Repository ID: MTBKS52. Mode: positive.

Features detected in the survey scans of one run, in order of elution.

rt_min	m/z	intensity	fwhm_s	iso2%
17.75	217.103	2.5e1	8	-
17.76	595.576	6.8e1	3	-
17.76	629.553	6.0e1	5	-
17.76	671.609	5.1e1	14	-
17.76	574.521	5.0e1	3	-
17.76	687.623	4.8e1	4	-
17.76	559.485	4.5e1	9	-
17.76	510.487	4.4e1	5	-
17.76	429.321	3.0e1	4	-
17.76	481.430	1.9e1	5	-
17.77	649.624	7.4e1	14	-
17.77	581.565	6.7e1	20	-
17.77	565.534	6.3e1	10	-
17.77	588.535	5.4e1	4	-
17.77	520.468	3.2e1	4	-
17.77	519.444	3.2e1	3	-
17.78	637.621	6.4e1	3	-
17.78	630.580	6.4e1	2	-
17.78	672.626	6.0e1	6	-
17.78	656.586	5.9e1	9	-
17.78	690.657	5.7e1	3	-
17.78	561.494	5.1e1	3	-
17.78	712.650	4.6e1	6	-
17.78	639.545	3.0e1	5	-
17.78	406.325	2.2e1	4	-
17.78	593.562	7.9e1	14	-
17.78	524.494	4.7e1	4	-
17.78	534.489	4.4e1	6	-
17.78	357.263	3.3e1	3	-
17.78	339.349	2.6e1	4	-
17.79	535.483	4.2e1	3	-
17.80	482.818	2.3e1	3	-
17.82	310.886	6.8e1	2	-
17.82	100.115	4.7e1	3	-
17.82	272.885	4.6e1	7	-
17.82	375.783	4.2e1	3	-
17.83	249.876	3.7e1	3	-
17.83	178.990	3.5e1	4	-
17.83	449.256	3.5e1	5	-
17.84	124.958	3.4e1	4	-
